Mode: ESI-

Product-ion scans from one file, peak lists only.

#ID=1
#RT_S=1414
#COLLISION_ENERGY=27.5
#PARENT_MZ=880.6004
m/z | rel_int
61.9883 | 100
98.3364 | 7
146.9661 | 11

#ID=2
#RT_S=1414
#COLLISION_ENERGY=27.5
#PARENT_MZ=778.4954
m/z | rel_int
61.9883 | 100
98.3357 | 11

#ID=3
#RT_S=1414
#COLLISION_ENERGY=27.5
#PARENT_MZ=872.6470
m/z | rel_int
61.9883 | 100
98.3358 | 1

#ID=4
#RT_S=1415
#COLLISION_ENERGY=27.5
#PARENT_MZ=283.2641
m/z | rel_int
61.9883 | 13
146.9660 | 9
283.2638 | 100

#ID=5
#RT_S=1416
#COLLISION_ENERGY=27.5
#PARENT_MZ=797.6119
m/z | rel_int
61.9883 | 100
98.3329 | 6

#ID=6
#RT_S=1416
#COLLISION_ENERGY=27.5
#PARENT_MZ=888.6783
m/z | rel_int
61.9883 | 100
98.3364 | 3

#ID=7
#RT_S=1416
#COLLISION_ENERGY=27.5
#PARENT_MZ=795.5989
m/z | rel_int
61.9883 | 100
98.3338 | 7

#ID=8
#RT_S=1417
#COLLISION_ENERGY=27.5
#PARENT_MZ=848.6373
m/z | rel_int
61.9883 | 100
98.3363 | 12

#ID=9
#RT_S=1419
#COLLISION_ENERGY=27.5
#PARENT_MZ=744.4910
m/z | rel_int
61.9883 | 100
98.3367 | 11

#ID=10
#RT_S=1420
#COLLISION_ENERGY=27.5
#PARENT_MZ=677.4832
m/z | rel_int
61.9883 | 100
98.3346 | 30

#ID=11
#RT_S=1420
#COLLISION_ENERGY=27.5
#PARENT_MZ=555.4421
m/z | rel_int
98.3355 | 35
125.0972 | 83
146.9661 | 100

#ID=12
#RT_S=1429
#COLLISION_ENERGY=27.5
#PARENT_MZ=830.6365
m/z | rel_int
61.9883 | 100
68.8100 | 10
98.3360 | 10

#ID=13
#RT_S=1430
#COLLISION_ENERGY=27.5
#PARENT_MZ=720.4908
m/z | rel_int
61.9882 | 100
98.3339 | 26

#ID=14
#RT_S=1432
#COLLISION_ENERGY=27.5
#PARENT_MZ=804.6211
m/z | rel_int
61.9883 | 100
98.3350 | 20

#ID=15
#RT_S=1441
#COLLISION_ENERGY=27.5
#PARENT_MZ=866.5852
m/z | rel_int
61.9883 | 100
146.9657 | 19

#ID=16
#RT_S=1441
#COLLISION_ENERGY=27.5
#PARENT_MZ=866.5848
m/z | rel_int
61.9883 | 100
98.3341 | 18

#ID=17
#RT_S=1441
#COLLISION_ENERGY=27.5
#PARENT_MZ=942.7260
m/z | rel_int
98.3341 | 100
146.9659 | 98

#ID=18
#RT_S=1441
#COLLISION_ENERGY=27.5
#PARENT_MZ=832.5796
m/z | rel_int
61.9883 | 100
98.3338 | 15

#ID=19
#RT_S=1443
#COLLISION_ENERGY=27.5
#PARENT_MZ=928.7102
m/z | rel_int
98.3350 | 100
146.9658 | 84

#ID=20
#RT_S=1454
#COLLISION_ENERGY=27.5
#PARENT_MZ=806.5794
m/z | rel_int
61.9883 | 100
98.3359 | 25

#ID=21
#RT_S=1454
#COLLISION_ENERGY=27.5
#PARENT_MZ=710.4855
m/z | rel_int
61.9883 | 100
98.3360 | 22

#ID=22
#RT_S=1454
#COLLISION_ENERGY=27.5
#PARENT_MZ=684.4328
m/z | rel_int
61.9883 | 100
68.7614 | 37

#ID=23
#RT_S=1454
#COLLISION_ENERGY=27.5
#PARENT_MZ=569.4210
m/z | rel_int
111.0815 | 100
569.4212 | 69

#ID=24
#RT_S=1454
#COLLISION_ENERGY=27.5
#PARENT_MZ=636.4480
m/z | rel_int
61.9883 | 100
68.8208 | 10

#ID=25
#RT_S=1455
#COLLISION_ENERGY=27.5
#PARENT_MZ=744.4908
m/z | rel_int
61.9883 | 100
98.3365 | 28

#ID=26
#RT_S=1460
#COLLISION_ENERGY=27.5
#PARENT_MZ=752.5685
m/z | rel_int
61.9883 | 100
98.3339 | 19

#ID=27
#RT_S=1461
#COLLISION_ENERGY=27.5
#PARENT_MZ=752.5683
m/z | rel_int
61.9883 | 100
68.9653 | 20
98.3352 | 20

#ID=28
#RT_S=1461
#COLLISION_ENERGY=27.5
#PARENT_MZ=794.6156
m/z | rel_int
61.9883 | 100
98.3348 | 13

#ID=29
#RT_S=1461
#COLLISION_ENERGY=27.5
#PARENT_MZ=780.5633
m/z | rel_int
61.9883 | 100
98.3364 | 10

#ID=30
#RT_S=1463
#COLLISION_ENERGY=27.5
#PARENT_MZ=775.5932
m/z | rel_int
61.9883 | 100
98.3337 | 34

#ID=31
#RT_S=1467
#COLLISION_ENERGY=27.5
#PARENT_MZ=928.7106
m/z | rel_int
69.2717 | 100

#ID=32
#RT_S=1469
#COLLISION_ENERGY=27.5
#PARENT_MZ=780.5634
m/z | rel_int
61.9883 | 100
98.3332 | 15

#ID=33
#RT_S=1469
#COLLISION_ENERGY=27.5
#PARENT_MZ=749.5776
m/z | rel_int
61.9882 | 100
98.3340 | 31

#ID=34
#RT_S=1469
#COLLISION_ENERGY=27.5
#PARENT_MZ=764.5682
m/z | rel_int
61.9883 | 100
68.8210 | 32

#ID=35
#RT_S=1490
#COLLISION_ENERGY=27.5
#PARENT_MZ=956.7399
m/z | rel_int
68.8992 | 100

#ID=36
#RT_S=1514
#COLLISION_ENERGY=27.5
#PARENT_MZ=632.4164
m/z | rel_int
61.9882 | 49
146.9659 | 100

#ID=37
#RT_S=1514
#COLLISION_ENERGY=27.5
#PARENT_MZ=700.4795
m/z | rel_int
61.9883 | 100
68.9011 | 42
98.3374 | 34

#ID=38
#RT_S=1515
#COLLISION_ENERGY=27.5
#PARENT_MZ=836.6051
m/z | rel_int
61.9883 | 100
98.3369 | 37

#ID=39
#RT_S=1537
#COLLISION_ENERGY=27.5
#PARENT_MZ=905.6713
m/z | rel_int
98.3352 | 100
146.9659 | 96

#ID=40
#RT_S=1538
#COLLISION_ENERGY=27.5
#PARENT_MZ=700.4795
m/z | rel_int
61.9883 | 100
68.8298 | 54
98.3346 | 40

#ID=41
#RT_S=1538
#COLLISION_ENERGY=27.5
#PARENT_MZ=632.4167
m/z | rel_int
61.9883 | 89
98.3354 | 25
146.9660 | 100

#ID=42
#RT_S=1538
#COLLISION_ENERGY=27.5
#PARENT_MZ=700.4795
m/z | rel_int
61.9883 | 100
68.9790 | 36
98.3351 | 33

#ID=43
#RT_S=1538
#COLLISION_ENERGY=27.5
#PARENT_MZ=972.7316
m/z | rel_int
68.8732 | 83
98.3334 | 57
146.9659 | 100

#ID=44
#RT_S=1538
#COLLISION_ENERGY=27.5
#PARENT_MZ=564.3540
m/z | rel_int
61.9884 | 100
146.9659 | 96

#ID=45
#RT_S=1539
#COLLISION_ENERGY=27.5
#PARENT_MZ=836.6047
m/z | rel_int
61.9883 | 100
98.3350 | 23
146.9658 | 21

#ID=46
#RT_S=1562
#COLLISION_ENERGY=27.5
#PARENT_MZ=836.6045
m/z | rel_int
61.9883 | 100
146.9659 | 40

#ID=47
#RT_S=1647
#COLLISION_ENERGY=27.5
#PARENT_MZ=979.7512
m/z | rel_int
68.8634 | 64
146.9666 | 100

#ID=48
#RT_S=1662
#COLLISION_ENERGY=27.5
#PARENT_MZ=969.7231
m/z | rel_int
69.1098 | 35
146.9659 | 100

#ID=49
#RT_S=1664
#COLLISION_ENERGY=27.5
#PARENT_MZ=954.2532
m/z | rel_int
146.9660 | 100
231.9437 | 15
401.8979 | 10

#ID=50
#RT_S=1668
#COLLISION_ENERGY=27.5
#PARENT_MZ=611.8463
m/z | rel_int
61.9883 | 36
146.9660 | 100

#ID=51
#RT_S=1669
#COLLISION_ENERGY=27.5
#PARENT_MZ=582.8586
m/z | rel_int
61.9883 | 29
146.9660 | 100

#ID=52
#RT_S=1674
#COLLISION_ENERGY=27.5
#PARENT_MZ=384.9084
m/z | rel_int
61.9883 | 45
112.9857 | 8
146.9660 | 100
231.9432 | 3

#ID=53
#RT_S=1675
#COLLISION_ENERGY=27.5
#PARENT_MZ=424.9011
m/z | rel_int
61.9883 | 38
68.7898 | 8
112.9858 | 12
146.9660 | 100

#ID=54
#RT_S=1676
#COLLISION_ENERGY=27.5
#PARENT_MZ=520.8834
m/z | rel_int
61.9883 | 33
146.9660 | 100
231.9432 | 8

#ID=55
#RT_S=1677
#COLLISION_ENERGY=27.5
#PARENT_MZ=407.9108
m/z | rel_int
61.9883 | 59
98.3335 | 12
146.9659 | 100

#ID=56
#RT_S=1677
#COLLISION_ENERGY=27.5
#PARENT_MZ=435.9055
m/z | rel_int
61.9883 | 32
146.9660 | 100
231.9442 | 5

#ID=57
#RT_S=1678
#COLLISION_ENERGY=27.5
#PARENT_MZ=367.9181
m/z | rel_int
61.9883 | 44
68.9886 | 2
146.9660 | 100
197.9629 | 2

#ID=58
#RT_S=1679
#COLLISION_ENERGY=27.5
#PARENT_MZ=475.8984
m/z | rel_int
61.9882 | 33
146.9660 | 100

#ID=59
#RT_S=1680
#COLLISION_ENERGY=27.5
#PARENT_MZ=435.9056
m/z | rel_int
61.9883 | 35
68.8789 | 2
68.9222 | 2
146.9660 | 100
231.9442 | 4

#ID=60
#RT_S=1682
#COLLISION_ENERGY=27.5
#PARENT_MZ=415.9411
m/z | rel_int
61.9883 | 69
129.9758 | 100
143.9916 | 7

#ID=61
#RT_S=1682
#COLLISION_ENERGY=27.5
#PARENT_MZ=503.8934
m/z | rel_int
61.9883 | 26
68.7804 | 5
68.8034 | 5
98.3367 | 6
146.9660 | 100
231.9433 | 7

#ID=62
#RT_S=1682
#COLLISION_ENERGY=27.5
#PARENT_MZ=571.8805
m/z | rel_int
61.9883 | 24
146.9660 | 100
231.9434 | 10

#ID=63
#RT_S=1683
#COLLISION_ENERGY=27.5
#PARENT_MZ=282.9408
m/z | rel_int
61.9883 | 100
146.9660 | 73

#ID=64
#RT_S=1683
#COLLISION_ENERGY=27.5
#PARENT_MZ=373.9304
m/z | rel_int
61.9883 | 68
129.9758 | 100
146.9660 | 5

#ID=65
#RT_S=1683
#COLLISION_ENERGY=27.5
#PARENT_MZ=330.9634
m/z | rel_int
61.9882 | 5
112.9857 | 100
127.0013 | 22
127.0377 | 3
129.9757 | 3

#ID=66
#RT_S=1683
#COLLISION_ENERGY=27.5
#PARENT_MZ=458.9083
m/z | rel_int
61.9883 | 37
129.9759 | 11
146.9660 | 100

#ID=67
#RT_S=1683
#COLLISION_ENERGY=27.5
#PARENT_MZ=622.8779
m/z | rel_int
61.9883 | 27
129.9757 | 23
146.9660 | 100

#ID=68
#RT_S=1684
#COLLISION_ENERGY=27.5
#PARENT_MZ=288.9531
m/z | rel_int
68.8749 | 4
112.9857 | 100

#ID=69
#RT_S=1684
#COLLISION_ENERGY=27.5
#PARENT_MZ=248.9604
m/z | rel_int
61.9883 | 1
99.9258 | 2
112.9857 | 100

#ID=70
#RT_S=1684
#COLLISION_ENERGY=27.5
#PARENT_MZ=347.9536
m/z | rel_int
61.9883 | 95
129.9757 | 100
143.9913 | 12

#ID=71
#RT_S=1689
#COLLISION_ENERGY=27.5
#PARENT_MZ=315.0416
m/z | rel_int
112.9857 | 16
271.0513 | 19
315.0413 | 100

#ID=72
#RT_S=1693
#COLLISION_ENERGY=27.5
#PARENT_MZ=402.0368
m/z | rel_int
61.9883 | 100
129.9757 | 99
146.9659 | 73
314.9911 | 44

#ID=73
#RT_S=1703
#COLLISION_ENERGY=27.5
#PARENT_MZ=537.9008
m/z | rel_int
61.9883 | 41
78.9589 | 22
129.9758 | 100
152.9958 | 26

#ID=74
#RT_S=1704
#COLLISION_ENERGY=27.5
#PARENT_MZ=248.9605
m/z | rel_int
68.8944 | 3
112.9857 | 100
154.9734 | 4
